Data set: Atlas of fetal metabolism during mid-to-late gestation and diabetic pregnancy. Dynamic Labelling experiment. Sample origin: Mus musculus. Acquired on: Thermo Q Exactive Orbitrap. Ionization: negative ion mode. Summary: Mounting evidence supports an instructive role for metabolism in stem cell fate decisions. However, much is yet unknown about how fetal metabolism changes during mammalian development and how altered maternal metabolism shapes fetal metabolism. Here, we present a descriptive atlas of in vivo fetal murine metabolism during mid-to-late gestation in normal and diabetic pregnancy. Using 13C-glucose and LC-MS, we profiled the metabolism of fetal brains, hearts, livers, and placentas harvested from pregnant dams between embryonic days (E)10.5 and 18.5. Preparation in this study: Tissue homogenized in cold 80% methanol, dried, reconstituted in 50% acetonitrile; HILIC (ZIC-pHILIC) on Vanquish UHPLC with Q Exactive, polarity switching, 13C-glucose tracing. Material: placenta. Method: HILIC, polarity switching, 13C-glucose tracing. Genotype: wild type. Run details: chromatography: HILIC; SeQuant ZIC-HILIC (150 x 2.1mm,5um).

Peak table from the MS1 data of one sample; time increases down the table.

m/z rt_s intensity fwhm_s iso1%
354.9024 1306 1.3e4 362 -
208.0967 1306 1.1e4 223 -
154.9708 1309 1.0e5 322 -
240.1424 1309 1.9e4 266 -
206.0558 1309 1.0e4 36 -
130.0860 1312 9.5e3 36 -
174.9534 1316 1.1e4 72 -
155.9456 1316 9.4e3 42 -
233.9357 1322 1.0e4 16 -
274.9175 1322 9.7e3 36 -
96.9959 1325 2.0e4 407 -
149.0594 1325 1.1e4 49 -
117.0195 1325 1.1e4 56 -
118.0033 1325 1.0e4 23 -
330.8588 1325 1.0e4 26 -
196.0966 1329 1.2e4 56 -
253.0853 1329 1.2e4 56 -
84.0441 1329 1.1e4 95 -
226.1076 1329 1.1e4 137 -
142.0859 1329 1.1e4 43 -
106.0159 1332 1.0e4 39 -
166.9560 1332 9.6e3 23 -
306.0801 1335 1.0e4 29 -
129.0655 1335 9.7e3 33 -
388.0286 1338 1.7e4 365 -
76.9810 1338 1.6e4 382 -
355.0967 1338 1.5e4 532 -
182.0449 1338 1.0e4 43 -
241.2163 1338 9.7e3 39 -
112.0138 1338 8.3e3 26 -
469.9761 1342 1.8e4 418 -
156.9554 1342 1.7e4 151 -
181.0606 1342 1.4e4 200 -
121.0645 1342 1.3e4 85 -
393.9553 1342 1.2e4 75 -
116.0703 1342 1.1e4 26 -
161.0819 1342 1.0e4 49 -
156.1016 1342 1.0e4 29 -
569.9354 1345 1.4e4 492 -
100.0026 1348 5.1e4 144 -
160.0614 1348 1.2e4 26 -
206.0560 1348 1.1e4 16 -
97.0281 1348 1.0e4 46 -
460.8415 1348 1.0e4 13 -
153.0907 1348 1.0e4 20 -
276.9002 1351 5.1e4 472 -
208.0967 1351 1.1e4 33 -
156.9071 1351 1.0e4 66 -
210.1125 1351 9.8e3 23 -
416.8522 1355 2.7e4 144 -
216.9334 1355 2.2e4 485 -
220.0829 1355 1.2e4 85 -
498.7981 1355 1.2e4 36 -
234.9438 1358 6.4e4 495 -
316.8922 1358 5.6e4 144 -
382.8641 1358 4.8e4 29 -
321.0104 1358 1.5e4 75 -
300.9158 1361 3.7e4 42 -
482.8229 1361 3.3e4 29 -
448.8354 1361 2.7e4 23 -
114.9502 1361 2.0e4 190 -
266.9284 1364 6.3e4 36 -
310.8766 1364 5.1e4 32 -
350.8690 1364 4.8e4 26 -
120.9950 1364 4.6e4 49 -
240.9489 1364 4.2e4 32 -
355.8775 1364 2.8e4 36 -
406.8798 1364 2.4e4 23 -
280.9416 1364 2.3e4 19 -
340.9079 1364 2.2e4 23 -
343.8693 1364 1.8e4 16 -
366.8871 1364 1.8e4 13 -
306.9207 1368 5.1e4 26 -
416.8394 1368 3.9e4 19 -
488.8273 1368 2.4e4 19 -
408.8586 1368 2.1e4 26 -
155.0811 1368 1.4e4 246 -
229.0715 1368 1.2e4 65 -
372.8921 1371 5.5e4 26 -
179.0560 1371 4.9e4 187 -
155.0448 1371 4.4e4 124 -
137.0454 1371 3.7e4 75 -
182.0558 1371 3.5e4 95 -
168.0402 1371 3.1e4 121 -
126.0182 1371 3.0e4 118 -
456.8328 1371 3.0e4 16 -
122.0233 1371 2.9e4 186 -
438.8636 1371 2.6e4 16 -
141.0655 1371 2.5e4 242 -
139.0134 1371 2.4e4 127 -
478.8560 1371 2.3e4 16 -
79.0288 1371 2.3e4 105 -
136.0390 1371 2.2e4 186 -
156.0400 1371 2.0e4 144 -
346.9128 1371 1.9e4 16 -
84.0189 1371 1.9e4 127 -
169.0604 1371 1.6e4 111 -
141.0543 1371 1.4e4 759 -
145.0393 1371 1.2e4 36 -
121.0393 1374 1.7e5 141 -
110.0346 1374 1.6e5 157 -
108.0189 1374 1.6e5 154 -
82.0284 1374 1.6e5 187 -
145.0507 1374 1.6e5 249 -
163.0611 1374 1.5e5 210 -
123.0549 1374 1.5e5 187 -
95.0236 1374 1.5e5 111 -
80.9638 1374 1.4e5 239 -
124.0502 1374 1.4e5 157 -
118.0396 1374 1.3e5 219 -
175.0612 1374 1.3e5 164 -
930.6871 1374 1.3e5 16 -
92.0240 1374 1.3e5 147 -
113.0342 1374 1.3e5 144 -
164.0451 1374 1.2e5 128 -
99.0186 1374 1.2e5 124 -
150.0295 1374 1.2e5 111 -
119.0236 1374 1.2e5 102 -
166.0605 1374 1.1e5 154 -
114.0182 1374 1.1e5 128 -
96.0077 1374 1.1e5 137 -
146.0346 1374 1.1e5 127 -
718.7588 1374 1.1e5 16 -
123.0185 1374 1.0e5 121 -
152.0451 1374 1.0e5 124 -
97.0393 1374 1.0e5 150 -
160.0502 1374 9.5e4 157 -
162.0659 1374 9.4e4 216 -
187.0612 1374 9.4e4 183 -
133.0393 1374 9.3e4 173 -
81.0444 1374 9.3e4 160 -
149.0454 1374 9.1e4 183 -
72.0077 1374 8.8e4 95 -
139.0499 1374 8.6e4 131 -
75.0074 1374 8.6e4 219 -
110.0233 1374 8.2e4 154 -
127.0499 1374 8.2e4 150 -
138.0295 1374 8.0e4 98 -
173.0455 1374 8.0e4 154 -
116.0240 1374 7.8e4 144 -
161.0455 1374 7.6e4 128 -
140.0451 1374 7.4e4 121 -
112.0390 1374 7.2e4 137 -
178.0609 1374 7.2e4 111 -
191.0562 1374 6.5e4 115 -
111.0550 1374 6.5e4 160 -
135.0550 1374 6.4e4 216 -
151.0499 1374 6.1e4 163 -
138.0659 1374 6.1e4 187 -
79.9555 1374 5.9e4 790 -
202.0722 1374 5.8e4 203 -
141.0291 1374 5.7e4 108 -
80.0103 1374 5.7e4 13 -
149.0342 1374 5.5e4 75 -
177.0769 1374 5.4e4 213 -
82.0397 1374 5.3e4 187 -
135.0186 1374 5.1e4 131 -
205.0720 1374 4.9e4 124 -
94.0284 1374 4.6e4 147 -
201.0768 1374 4.5e4 207 -
154.0608 1374 4.5e4 154 -
153.0291 1374 4.2e4 98 -
115.0499 1374 4.1e4 154 -
85.0030 1374 4.1e4 91 -
384.8745 1374 3.8e4 23 -
180.0402 1374 3.3e4 75 -
84.0077 1374 3.1e4 114 -
112.0026 1374 2.9e4 75 -
151.0610 1374 2.8e4 98 -
124.0389 1374 2.8e4 220 -
129.0292 1374 2.7e4 105 -
94.0033 1374 2.6e4 62 -
143.0449 1374 2.6e4 98 -
116.0339 1374 2.5e4 229 -
180.0765 1374 2.5e4 164 -
101.0342 1374 2.5e4 118 -
154.0496 1374 2.4e4 92 -
351.8887 1374 2.3e4 23 -
138.0546 1374 2.3e4 229 -
87.0550 1374 2.2e4 141 -
331.8926 1374 2.2e4 23 -
104.0240 1374 2.1e4 98 -
540.8178 1374 2.1e4 26 -
402.8708 1374 2.1e4 13 -
735.8662 1374 1.8e4 67 -
115.0135 1374 1.7e4 127 -
646.7818 1374 1.5e4 29 -
150.0659 1377 1.7e5 183 -
133.0505 1377 1.2e5 200 -
131.0351 1377 1.2e5 249 -
121.0505 1377 1.1e5 252 -
291.1992 1377 9.3e4 10 -
189.0769 1377 8.1e4 213 -
159.0663 1377 7.6e4 249 -
147.0662 1377 6.9e4 134 -
144.0553 1377 5.8e4 249 -
108.0553 1377 5.6e4 101 -
100.0390 1377 5.4e4 167 -
199.0059 1377 5.2e4 10 -
214.0725 1377 4.2e4 131 -
